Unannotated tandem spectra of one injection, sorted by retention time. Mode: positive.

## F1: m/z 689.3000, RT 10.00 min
633.2331	100
577.1709	73
389.1461	55
689.2961	24
333.0831	20
632.2382	17
200.9891	16
576.1750	13
521.1078	13
388.1520	12

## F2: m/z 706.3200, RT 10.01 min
689.3005	100

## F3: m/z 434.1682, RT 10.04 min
385.0595	100
237.0475	29
416.9676	26

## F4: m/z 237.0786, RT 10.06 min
219.1990	100
104.0439	40
201.1034	22
177.2200	19
179.1575	12
172.0107	10
109.0851	9
137.0680	8
111.1530	7
125.1081	7

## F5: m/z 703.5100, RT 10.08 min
695.0549	100
568.9058	33
686.6255	20
673.0626	12
355.8029	12
377.6710	7
685.6274	7
650.8786	7
385.2791	6
221.0602	6

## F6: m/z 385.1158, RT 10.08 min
163.0604	100
281.0511	25
181.0710	17
299.0616	16
149.0448	13
297.0458	5
237.0795	5
147.0656	3

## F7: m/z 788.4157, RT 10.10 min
771.4450	100
701.2316	30
687.2144	22
770.5676	14
547.3065	7
702.9143	7
689.2468	6
727.5403	6
769.5739	6
729.2551	5

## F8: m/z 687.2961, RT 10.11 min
631.2343	100
575.1721	74
387.1485	63
687.2974	23
331.0857	22
198.9921	18
519.1095	13

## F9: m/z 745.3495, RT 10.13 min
687.3173	100
445.2411	41
727.4526	28
401.1832	27
728.5765	16
347.0966	10
689.4449	8
503.2897	5
669.4649	4
703.3920	4

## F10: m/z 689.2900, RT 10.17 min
633.2328	100
577.1705	73
389.1458	57
689.2955	25
333.0830	19
200.9890	16
521.1073	12
388.1515	7
576.1754	6
632.2368	4

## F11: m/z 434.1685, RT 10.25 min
385.0247	100
417.0776	28
237.0033	18
416.3939	17
415.2656	4

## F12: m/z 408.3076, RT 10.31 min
250.1658	100
221.1575	95
362.2928	89
390.3045	74
266.1495	59
391.3232	42
249.1766	41
220.0132	25
294.2367	19
222.2317	17

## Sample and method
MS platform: LTQ Velos ETD
This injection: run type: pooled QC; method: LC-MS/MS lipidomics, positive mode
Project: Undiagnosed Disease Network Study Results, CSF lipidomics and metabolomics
